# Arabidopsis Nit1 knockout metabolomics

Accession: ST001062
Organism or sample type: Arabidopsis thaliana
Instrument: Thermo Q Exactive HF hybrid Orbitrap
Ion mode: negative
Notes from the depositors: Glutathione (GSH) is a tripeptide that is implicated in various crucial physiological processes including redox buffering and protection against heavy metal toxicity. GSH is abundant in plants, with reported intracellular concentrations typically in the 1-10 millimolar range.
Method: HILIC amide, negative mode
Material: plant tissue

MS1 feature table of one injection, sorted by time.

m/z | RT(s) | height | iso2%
209.949 | 128 | 3.1e5 | -
299.892 | 128 | 2.6e5 | -
329.125 | 128 | 2.6e5 | -
173.925 | 128 | 2.4e5 | -
346.078 | 129 | 1.7e6 | -
640.153 | 129 | 7.1e5 | -
350.037 | 129 | 3.2e5 | -
264.019 | 129 | 2.6e5 | -
99.008 | 129 | 5.2e5 | -
242.899 | 129 | 3.6e5 | -
282.010 | 129 | 8.6e5 | -
282.902 | 129 | 4.6e5 | -
238.040 | 129 | 2.9e5 | -
340.090 | 129 | 2.7e5 | -
87.007 | 131 | 3.6e6 | -
432.187 | 131 | 2.0e6 | -
62.588 | 131 | 1.0e6 | -
359.078 | 131 | 7.8e5 | -
444.079 | 131 | 7.3e5 | -
460.132 | 131 | 5.4e5 | -
163.881 | 131 | 3.3e5 | -
61.395 | 131 | 8.9e5 | -
577.157 | 131 | 6.5e5 | -
159.886 | 132 | 2.3e6 | -
250.892 | 132 | 1.0e6 | -
461.088 | 132 | 6.5e5 | -
248.894 | 132 | 2.7e6 | -
188.903 | 132 | 2.3e6 | -
383.074 | 132 | 2.3e6 | -
161.884 | 132 | 1.4e6 | -
254.015 | 132 | 8.1e5 | -
175.024 | 132 | 7.8e5 | -
159.918 | 132 | 3.9e5 | -
320.078 | 132 | 3.3e5 | -
324.057 | 132 | 3.3e5 | -
420.152 | 133 | 8.8e5 | -
446.167 | 133 | 5.0e5 | -
156.029 | 133 | 3.0e5 | -
61.984 | 135 | 3.0e6 | -
89.023 | 135 | 3.6e5 | -
61.579 | 135 | 4.6e5 | -
87.007 | 135 | 3.6e6 | -
84.008 | 135 | 2.4e6 | -
115.919 | 135 | 5.0e5 | -
250.058 | 137 | 4.4e5 | -
324.021 | 137 | 3.5e5 | -
448.110 | 137 | 1.9e6 | -
396.105 | 137 | 1.8e6 | -
403.086 | 137 | 6.7e5 | -
126.019 | 137 | 4.7e5 | -
61.581 | 138 | 8.2e5 | -
367.078 | 138 | 4.8e5 | -
62.586 | 138 | 1.1e6 | -
61.397 | 138 | 1.1e6 | -
62.398 | 138 | 7.4e5 | -
388.074 | 139 | 2.1e6 | -
349.087 | 139 | 1.5e6 | -
445.093 | 139 | 1.4e6 | -
431.077 | 139 | 1.3e6 | -
103.020 | 139 | 4.2e5 | -
61.398 | 141 | 7.9e5 | -
103.919 | 141 | 4.7e5 | -
293.167 | 142 | 7.2e5 | -
406.100 | 143 | 1.1e6 | -
182.045 | 143 | 7.9e5 | -
282.902 | 143 | 6.2e5 | -
263.016 | 144 | 2.9e6 | -
200.020 | 144 | 1.1e6 | -
61.399 | 144 | 9.2e5 | -
162.913 | 144 | 6.4e5 | -
304.246 | 144 | 4.0e5 | -
322.042 | 144 | 2.6e5 | -
62.584 | 144 | 6.1e5 | -
242.899 | 144 | 4.2e5 | -
231.943 | 144 | 2.8e5 | -
61.726 | 147 | 7.3e5 | -
115.920 | 147 | 6.5e5 | -
444.079 | 148 | 1.3e6 | -
480.136 | 148 | 8.8e5 | -
432.188 | 148 | 5.2e5 | -
60.474 | 148 | 2.3e5 | -
461.088 | 149 | 1.8e6 | -
103.919 | 149 | 8.6e5 | -
175.024 | 149 | 6.7e5 | -
250.892 | 149 | 3.5e5 | -
193.910 | 149 | 4.4e5 | -
62.250 | 150 | 7.9e5 | -
322.042 | 150 | 5.1e5 | -
231.943 | 151 | 2.6e5 | -
382.089 | 151 | 2.4e5 | -
431.077 | 153 | 2.4e6 | -
61.398 | 153 | 1.5e6 | -
62.584 | 153 | 1.5e6 | -
346.078 | 153 | 5.1e5 | -
195.052 | 153 | 2.0e6 | -
286.897 | 153 | 7.7e5 | -
61.580 | 153 | 7.7e5 | -
353.161 | 153 | 7.3e5 | -
62.588 | 154 | 1.7e6 | -
110.975 | 154 | 5.1e5 | -
239.904 | 154 | 1.6e6 | -
265.912 | 154 | 1.1e6 | -
162.913 | 154 | 5.8e5 | -
197.906 | 154 | 5.7e5 | -
61.579 | 154 | 5.5e5 | -
247.892 | 154 | 5.4e5 | -
144.922 | 154 | 2.9e5 | -
269.907 | 155 | 2.8e6 | -
387.087 | 155 | 1.4e6 | -
116.927 | 155 | 7.0e5 | -
335.074 | 155 | 6.2e5 | -
309.040 | 156 | 8.1e5 | -
446.167 | 156 | 8.6e5 | -
61.395 | 157 | 1.8e6 | -
62.587 | 157 | 1.7e6 | -
61.395 | 157 | 1.7e6 | -
269.943 | 158 | 4.9e5 | -
283.024 | 159 | 9.3e5 | -
303.887 | 159 | 7.1e5 | -
420.152 | 159 | 5.1e5 | -
62.398 | 162 | 1.3e6 | -
61.580 | 162 | 1.3e6 | -
324.057 | 162 | 8.3e5 | -
242.899 | 162 | 4.8e5 | -
335.073 | 163 | 7.1e5 | -
61.397 | 165 | 1.3e6 | -
100.932 | 165 | 7.9e5 | -
396.105 | 165 | 2.6e5 | -
240.902 | 165 | 2.2e6 | -
188.903 | 165 | 1.2e6 | -
265.912 | 165 | 1.1e6 | -
173.008 | 165 | 7.3e5 | -
286.897 | 165 | 3.1e5 | -
209.949 | 165 | 2.5e5 | -
241.911 | 165 | 3.7e6 | -
282.902 | 165 | 8.7e5 | -
248.894 | 165 | 7.1e5 | -
116.927 | 165 | 6.7e5 | -
149.912 | 165 | 6.3e5 | -
144.922 | 165 | 3.4e5 | -
159.918 | 165 | 2.7e5 | -
60.475 | 165 | 2.6e5 | -
99.008 | 166 | 3.0e5 | -
197.906 | 166 | 7.4e5 | -
115.920 | 166 | 6.1e5 | -
110.975 | 166 | 5.7e5 | -
164.937 | 166 | 2.3e5 | -
61.399 | 167 | 1.4e6 | -
242.899 | 167 | 3.3e5 | -
175.024 | 168 | 1.9e6 | -
324.057 | 168 | 1.2e6 | -
539.125 | 168 | 3.3e5 | -
61.725 | 168 | 7.3e5 | -
62.250 | 168 | 7.2e5 | -
408.042 | 169 | 8.5e5 | -
386.118 | 169 | 3.3e5 | -
345.047 | 169 | 1.3e6 | -
61.399 | 169 | 1.1e6 | -
62.399 | 170 | 9.1e5 | -
385.114 | 171 | 2.0e6 | -
62.586 | 171 | 1.4e6 | -
451.118 | 171 | 6.6e5 | -
448.282 | 171 | 2.7e5 | -
415.082 | 173 | 7.1e5 | -
283.024 | 173 | 3.3e5 | -
582.184 | 173 | 2.1e6 | -
112.027 | 173 | 1.1e6 | -
442.093 | 173 | 7.4e5 | -
309.040 | 173 | 6.1e5 | -
265.912 | 174 | 8.3e5 | -
61.395 | 174 | 2.1e6 | -
217.035 | 174 | 7.7e5 | -
247.892 | 174 | 5.5e5 | -
242.899 | 175 | 6.2e5 | -
357.156 | 176 | 1.6e6 | -
583.187 | 176 | 7.3e5 | -
61.396 | 177 | 1.8e6 | -
164.937 | 177 | 2.7e5 | -
335.074 | 177 | 5.7e5 | -
144.922 | 177 | 2.5e5 | -
245.030 | 178 | 7.3e5 | -
62.387 | 181 | 3.1e5 | -
265.912 | 182 | 9.8e5 | -
175.024 | 182 | 8.1e5 | -
115.920 | 182 | 6.0e5 | -
286.897 | 184 | 3.0e5 | -
62.587 | 185 | 2.2e6 | -
237.140 | 185 | 2.4e6 | -
247.892 | 185 | 6.6e5 | -
269.907 | 185 | 1.7e6 | -
229.081 | 185 | 6.8e5 | -
560.275 | 187 | 9.7e5 | -
282.902 | 187 | 8.3e5 | -
240.036 | 188 | 3.9e6 | -
254.015 | 188 | 8.6e5 | -
100.932 | 188 | 7.0e5 | -
62.388 | 191 | 5.6e5 | -
188.903 | 191 | 6.6e5 | -
61.590 | 191 | 3.2e5 | -
213.916 | 192 | 2.0e6 | -
